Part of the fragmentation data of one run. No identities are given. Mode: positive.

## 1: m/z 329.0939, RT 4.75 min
strong (>30%): 135.045 131.049
medium (5-30%): 189.110 181.046 163.041 107.048 103.054 79.052
weak (<5%): 132.056

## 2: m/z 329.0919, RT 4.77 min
strong (>30%): 131.049
medium (5-30%): 163.040 136.047 135.042 132.055 107.050 103.055
weak (<5%): 163.109 79.054

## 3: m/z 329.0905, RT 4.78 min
strong (>30%): 135.045 131.049
medium (5-30%): 163.042 132.052 107.048 104.060 103.055
weak (<5%): 146.086 77.039

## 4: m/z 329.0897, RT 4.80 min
strong (>30%): 135.044 131.050
medium (5-30%): 163.036 136.049 132.054 107.049 103.053 79.054
weak (<5%): 232.146 194.066 181.044 163.129 153.055 149.059

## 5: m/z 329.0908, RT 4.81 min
strong (>30%): 135.044 131.050
medium (5-30%): 181.052 163.038 136.045 132.055 107.050 103.053 77.040
weak (<5%): 150.028 91.058 79.054

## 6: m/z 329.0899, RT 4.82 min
strong (>30%): 135.045 131.049
medium (5-30%): 163.040 132.052 107.048 103.054
weak (<5%): 188.064 181.048 164.057 136.048 79.053 77.036

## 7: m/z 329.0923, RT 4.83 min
strong (>30%): 135.043 131.050
medium (5-30%): 163.037 132.052 107.048 103.054
weak (<5%): 181.052 164.040 150.030 136.052 108.057 79.055

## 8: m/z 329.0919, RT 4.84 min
strong (>30%): 135.044 131.048
medium (5-30%): 181.048 163.039 132.054 107.050 103.053
weak (<5%): 164.040 136.045 79.052

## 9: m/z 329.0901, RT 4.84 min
strong (>30%): 131.049
medium (5-30%): 163.041 135.043 132.052 107.048 103.055
weak (<5%): 329.093 181.047 164.042 153.051 136.047 77.038

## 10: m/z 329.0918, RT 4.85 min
strong (>30%): 135.044 131.049
medium (5-30%): 163.040 132.054 107.050 103.054
weak (<5%): 181.046 174.975 164.042 153.052 149.090 136.047 79.054 77.042

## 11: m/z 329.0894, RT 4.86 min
strong (>30%): 131.049
medium (5-30%): 163.037 135.046 132.054 107.048 103.054
weak (<5%): 182.060 181.049 79.054

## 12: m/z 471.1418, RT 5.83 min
strong (>30%): 163.038 85.028 71.048
medium (5-30%): 325.091 164.044 147.064 129.054
weak (<5%): 181.053 177.053 165.055 145.033 130.056 103.040 99.043 97.031 87.042 86.033 75.043

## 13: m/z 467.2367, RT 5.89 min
strong (>30%): 173.154 155.143 137.131 95.086 81.069
medium (5-30%): 267.173 259.078 189.125 177.060 174.182 174.155 163.039 156.146 145.048 138.133 133.050 127.039 115.036 97.101 96.088 85.028 73.030

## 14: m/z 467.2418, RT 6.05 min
strong (>30%): 173.154 155.143 137.132 81.070
medium (5-30%): 174.160 156.145 145.052 138.137 133.048 127.042 115.041 97.029 95.084 85.029
weak (<5%): 335.239 259.129 241.109 163.053 155.199 98.041 97.101 87.042 82.090 82.074 73.027

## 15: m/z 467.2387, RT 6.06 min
strong (>30%): 173.157 155.144 137.132
medium (5-30%): 241.070 156.146 145.051 138.137 133.049 115.039 97.103 97.029 95.085 85.028 81.070 73.027
weak (<5%): 325.063 295.113 259.077 187.066 174.160 171.146 163.042 129.061 127.040 111.116 96.085 94.079 73.050 67.053

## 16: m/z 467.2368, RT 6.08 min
strong (>30%): 173.152 155.142 137.133 81.070
medium (5-30%): 174.161 156.144 145.052 138.132 133.049 127.042 115.037 111.114 97.101 97.030 95.086 85.029 73.029
weak (<5%): 173.207 163.037 115.086 82.071 65.037

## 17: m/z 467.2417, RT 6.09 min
strong (>30%): 173.155 155.144 137.133 81.069
medium (5-30%): 174.157 156.148 145.046 138.141 133.052 115.040 97.102 97.030 95.088 85.032 73.028
weak (<5%): 335.238 268.234 259.083 241.072 127.033 82.068 67.054

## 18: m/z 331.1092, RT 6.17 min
strong (>30%): 131.048
medium (5-30%): 165.055 149.061 137.060 132.069 131.113 120.051 109.065 103.055 91.052 81.070

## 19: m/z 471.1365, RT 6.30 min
strong (>30%): 163.039
medium (5-30%): 325.095 164.044 145.030 97.058 85.028 71.049
weak (<5%): 289.179 147.070 129.060

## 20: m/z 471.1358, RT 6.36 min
strong (>30%): 163.039
medium (5-30%): 325.091 164.040 129.051 85.028 71.049
weak (<5%): 307.081 153.134 145.026 135.043

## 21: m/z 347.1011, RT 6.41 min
strong (>30%): 131.048
medium (5-30%): 163.038 153.058 149.055 135.044 132.053 107.050 103.054
weak (<5%): 181.050 136.047 102.047 79.055

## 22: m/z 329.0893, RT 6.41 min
strong (>30%): 131.050
medium (5-30%): 214.119 181.044 163.034 135.043 132.054 121.100 107.050 104.059 103.053 93.065
weak (<5%): 117.065 79.066

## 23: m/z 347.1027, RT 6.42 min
strong (>30%): 131.049
medium (5-30%): 181.050 163.039 135.042 132.053 107.050 103.055
weak (<5%): 173.123 136.044 131.100 125.059 82.070 79.054

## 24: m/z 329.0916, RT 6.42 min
strong (>30%): 131.048
medium (5-30%): 163.037 135.044 132.052 107.046 103.057
weak (<5%): 181.052 133.105 95.083 94.073

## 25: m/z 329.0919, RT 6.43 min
strong (>30%): 131.049
medium (5-30%): 181.048 135.044 132.053 107.052 103.056 79.054
weak (<5%): 259.202 227.112 163.071 147.110 123.120 123.041 121.101 81.069 69.037

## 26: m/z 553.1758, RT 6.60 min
strong (>30%): 177.054
medium (5-30%): 339.103 321.105 179.070 178.060
weak (<5%): 340.119 145.027

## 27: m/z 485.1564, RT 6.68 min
strong (>30%): 177.054
medium (5-30%): 339.108 157.094 146.030 145.059 137.063 129.057 85.027 71.050

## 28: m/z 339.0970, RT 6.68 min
strong (>30%): 177.055 145.027
medium (5-30%): 300.071 237.227 178.059 146.029 117.034 97.026
weak (<5%): 229.119 217.223 196.077 123.074 89.016

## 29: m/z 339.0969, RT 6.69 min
strong (>30%): 177.055
medium (5-30%): 178.059 145.029 85.028
weak (<5%): 195.053 177.124 150.060 146.035 71.030 69.051

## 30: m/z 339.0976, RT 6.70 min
strong (>30%): 177.054
medium (5-30%): 178.056 145.029 117.031
weak (<5%): 195.066 179.082 149.053 109.062 105.079 99.049 97.031

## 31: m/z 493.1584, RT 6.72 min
strong (>30%): 177.053
medium (5-30%): 340.121 339.104 317.075 284.171 247.983 178.064 167.105 145.023

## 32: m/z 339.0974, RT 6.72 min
strong (>30%): 177.054 145.029
medium (5-30%): 178.061 117.033 97.029
weak (<5%): 295.103 195.060 173.149 101.027 69.066 69.031

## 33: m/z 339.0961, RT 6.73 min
strong (>30%): 177.056 145.029
medium (5-30%): 178.059 117.032 97.030 85.028
weak (<5%): 149.112 146.029 69.035

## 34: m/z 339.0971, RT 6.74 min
strong (>30%): 177.054 145.029
medium (5-30%): 178.057 146.034 117.032 97.029
weak (<5%): 195.068 149.065 145.074 127.034 99.041 85.029 69.034

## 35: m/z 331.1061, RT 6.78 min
strong (>30%): 131.049
medium (5-30%): 149.062 137.061 133.058 132.057 119.046 103.054 93.070 91.053 81.068 79.055
weak (<5%): 165.064 109.062

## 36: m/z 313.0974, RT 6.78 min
strong (>30%): 131.051
medium (5-30%): 132.051 119.050 103.053 91.054
weak (<5%): 109.059 104.057

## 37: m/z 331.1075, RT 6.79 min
strong (>30%): 131.048
medium (5-30%): 137.062 132.051 109.065 103.054 91.058 81.070
weak (<5%): 222.158 177.051 165.055 149.054 147.031 123.043 119.050 105.083 95.047 93.071 79.053

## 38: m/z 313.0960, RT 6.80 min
strong (>30%): 131.048
medium (5-30%): 132.051 119.049 103.053 91.050
weak (<5%): 165.056 149.058 147.043 137.057 135.043 109.065 81.068 77.039

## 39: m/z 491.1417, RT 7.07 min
strong (>30%): 331.079 177.053
medium (5-30%): 339.108 321.083 240.109 195.059 178.061 151.123 145.032 137.057 127.042 109.100 97.029

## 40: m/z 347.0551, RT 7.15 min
strong (>30%): 131.048
medium (5-30%): 199.013 182.015 181.008 163.035 132.052 103.053
weak (<5%): 170.999 167.083 137.064 135.043 95.089 82.063 79.057

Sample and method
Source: Eremophila platythamnos
Acquired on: micrOTOF-Q II
Preparation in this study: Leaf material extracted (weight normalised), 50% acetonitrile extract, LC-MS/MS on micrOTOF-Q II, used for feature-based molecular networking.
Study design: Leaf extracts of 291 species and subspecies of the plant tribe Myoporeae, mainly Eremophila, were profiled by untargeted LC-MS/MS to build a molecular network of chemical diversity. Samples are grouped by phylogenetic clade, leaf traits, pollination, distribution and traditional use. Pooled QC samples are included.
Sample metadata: setting: eremean; material: leaf extract; phylogenetic clade: h
Data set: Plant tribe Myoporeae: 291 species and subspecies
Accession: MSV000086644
